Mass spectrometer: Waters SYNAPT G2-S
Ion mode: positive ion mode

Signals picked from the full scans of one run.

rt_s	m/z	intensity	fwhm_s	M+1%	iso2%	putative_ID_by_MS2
356	372.238	2.7e3	17	-	-
356	151.076	2.3e3	17	-	-
356	440.168	2.3e3	17	-	-
356	235.170	2.3e3	21	-	-
356	467.189	2.1e3	20	-	-
356	247.133	2.1e3	17	-	-
361	435.199	1.2e4	20	-	-
361	165.092	1.0e4	21	-	-
361	455.225	9.8e3	17	-	-
361	407.165	5.7e3	21	-	-
361	201.164	3.5e3	25	-	-
361	472.158	2.7e3	24	-	-
361	229.123	2.0e3	17	-	-
361	435.163	2.0e3	32	-	-
364	310.202	5.4e5	17	15	-
364	313.220	3.4e4	15	16	-
364	251.128	1.4e4	17	16	-
364	249.113	1.0e4	20	-	-
364	361.090	8.1e3	17	-	-
364	501.231	6.9e3	40	-	-
364	455.189	6.6e3	17	-	-
364	273.110	6.0e3	17	-	-
364	385.148	4.8e3	32	-	-
364	453.209	4.2e3	42	-	-
364	332.185	4.2e3	24	-	-
364	413.288	3.5e3	29	-	-
364	131.086	2.2e3	54	-	-
364	147.081	1.9e3	20	-	-
369	300.218	5.5e5	12	-	-	C16H30NO4+
369	464.192	1.2e5	29	-	-	C23H30NO9+
369	145.066	8.4e4	15	-	-
369	565.262	7.5e4	15	27	7
369	115.055	1.8e4	15	-	-
369	163.076	1.3e4	20	-	-
369	563.246	1.2e4	20	-	-
369	347.222	1.0e4	25	-	-
369	486.174	9.1e3	32	-	-
369	271.206	8.8e3	20	-	-
369	507.258	7.8e3	20	-	-
369	117.071	7.4e3	15	-	-
369	349.238	6.9e3	45	-	-
369	253.144	6.7e3	20	-	-
369	413.179	6.7e3	49	-	-
369	263.127	6.2e3	20	-	-
369	489.248	5.9e3	32	-	-
369	247.095	5.7e3	15	-	-
369	329.212	5.3e3	25	-	-
369	119.086	5.1e3	15	-	-
369	322.200	3.9e3	20	-	-
369	255.212	3.3e3	15	-	-
369	581.235	2.6e3	29	-	-
369	207.102	2.3e3	24	-	-
369	275.126	2.1e3	57	-	-
369	217.159	2.1e3	29	-	-
369	203.071	2.1e3	32	-	-
369	161.097	1.9e3	24	-	-
373	457.205	4.0e4	12	-	-
373	475.248	3.2e4	15	-	-
373	274.144	1.5e4	25	-	-
373	291.120	7.3e3	17	-	-
373	449.178	3.2e3	16	-	-
373	479.186	2.8e3	25	-	-
373	527.247	2.3e3	17	-	-
373	509.276	2.0e3	34	-	-
373	187.149	2.0e3	25	-	-
373	334.199	1.9e3	37	-	-
376	297.168	1.3e4	16	-	-
376	477.173	9.1e3	20	-	-
376	411.163	8.9e3	16	19	-
376	437.179	4.2e3	41	-	-
376	409.147	3.9e3	25	-	-
376	149.097	3.9e3	29	-	-
376	281.173	3.6e3	16	-	-
376	325.128	3.6e3	12	-	-
376	205.159	2.8e3	20	-	-
376	269.191	2.7e3	45	-	-
376	354.228	2.4e3	29	-	-
376	454.182	2.3e3	41	-	-
376	399.201	2.2e3	32	-	-
376	261.150	1.8e3	24	-	-
381	365.121	2.9e4	17	17	-
381	288.160	2.4e4	20	-	-
381	358.259	1.2e4	20	-	-
381	199.022	9.2e3	25	-	-
381	253.195	7.4e3	20	-	-
381	505.241	7.1e3	24	-	-
381	237.111	4.3e3	17	-	-
381	189.090	4.2e3	17	-	-
381	233.117	3.5e3	17	-	-
381	235.132	3.4e3	29	-	-
381	310.142	3.3e3	25	32	-
381	121.102	2.5e3	37	-	-
381	133.102	2.4e3	66	-	-
381	387.103	1.9e3	20	-	-
385	367.137	7.0e4	17	16	-
385	327.144	1.7e4	17	-	-
385	123.118	1.1e4	17	-	-
385	397.148	1.1e4	41	-	-
385	389.120	9.8e3	22	-	-
385	349.126	6.0e3	34	-	-
385	151.113	4.0e3	20	-	-
385	172.977	2.8e3	20	-	-
385	349.199	2.5e3	17	-	-
385	309.134	2.3e3	25	-	-
385	283.151	2.0e3	13	-	-
390	344.244	1.6e4	20	-	-
390	351.142	8.1e3	17	-	-
390	400.270	7.2e3	17	-	-
390	413.178	6.9e3	25	-	-
390	549.267	4.5e3	20	-	-
390	293.137	4.5e3	22	21	-
390	453.174	4.3e3	41	-	-
390	277.143	3.6e3	22	-	-
390	130.051	1.8e3	37	-	-
393	302.233	1.0e5	17	18	-
393	412.285	1.6e4	17	35	-
393	135.118	1.2e4	17	-	-
393	488.298	1.1e4	34	28	-
393	430.295	1.0e4	20	27	-
393	529.262	9.4e3	17	-	-
393	439.194	9.3e3	17	24	-
393	337.253	4.4e3	17	-	-
393	414.300	4.0e3	17	-	-
393	107.086	2.5e3	17	-	-
398	465.174	9.9e3	29	-	-
398	398.065	3.9e3	25	-	-
398	289.141	3.1e3	20	-	-
398	231.138	2.6e3	20	-	-
398	483.220	2.2e3	29	-	-
398	511.252	2.1e3	41	-	-
398	217.032	1.9e3	41	-	-
402	314.233	1.8e5	12	16	-
402	338.233	7.3e4	12	-	-
402	356.244	2.2e4	25	19	-
402	451.195	4.4e3	20	-	-
402	355.264	4.3e3	24	-	-
402	402.286	3.8e3	20	-	-
402	279.159	3.3e3	25	-	-
402	191.106	2.2e3	45	-	-
402	257.153	2.2e3	12	-	-
402	373.275	2.1e3	37	-	-
402	299.237	2.0e3	20	-	-
402	140.069	1.8e3	165	-	-
405	459.221	9.4e3	20	-	-
405	295.152	5.1e3	45	19	-
405	213.147	3.6e3	12	-	-
405	326.234	2.1e3	15	-	-
410	358.259	6.1e5	12	-	-
410	219.175	1.5e4	20	-	-
410	321.168	7.6e3	24	-	-
410	391.136	6.4e3	20	22	-
410	357.279	4.0e3	17	-	-
410	477.210	3.3e3	32	-	-
410	183.120	1.9e3	17	-	-
413	316.249	5.4e4	17	-	-
413	441.210	1.3e4	22	21	-
413	485.235	1.0e4	12	-	-
413	369.153	7.5e3	17	-	-
413	257.227	5.9e3	29	-	-
413	382.259	5.0e3	20	-	-
413	179.144	4.9e3	20	-	-
413	591.316	4.2e3	17	-	-
413	161.133	4.2e3	17	-	-
413	144.991	3.2e3	17	-	-
413	300.160	2.7e3	17	-	-
413	391.209	2.6e3	17	-	-
413	265.180	2.4e3	25	-	-
413	322.142	2.3e3	20	-	-
413	309.169	1.7e3	29	-	-
418	467.153	6.4e4	13	-	-
418	209.118	4.9e4	13	-	-
418	328.249	2.0e4	17	23	-
418	261.110	8.9e3	13	-	-
418	291.121	8.5e3	12	-	-
418	203.107	2.4e3	17	-	-
422	489.246	6.0e4	20	-	-
422	255.211	4.2e4	17	-	-	C19H27+
422	437.215	2.0e4	17	20	-
422	340.249	9.8e3	17	-	-
422	251.128	6.4e3	22	-	-
422	341.251	4.7e3	17	-	-
422	203.180	3.1e3	17	-	-
422	215.180	3.1e3	20	-	-
422	145.102	2.6e3	82	-	-
422	479.226	2.5e3	28	-	-
422	159.118	2.0e3	78	-	-
422	173.133	1.9e3	20	-	-
427	325.164	2.8e3	23	-	-
430	414.301	1.2e5	25	25	-	C26H40NO3+
430	339.269	6.0e3	20	-	-
434	513.267	2.1e4	15	24	-
434	250.179	1.1e4	12	-	-
434	430.296	9.6e3	23	-	-
434	355.264	9.0e3	15	-	-
434	279.232	4.3e3	15	-	-
434	443.226	3.8e3	15	22	-
442	485.268	9.2e3	21	-	-
442	371.167	2.2e3	23	-	-
442	271.189	2.0e3	16	-	-
447	437.215	6.1e3	16	-	-
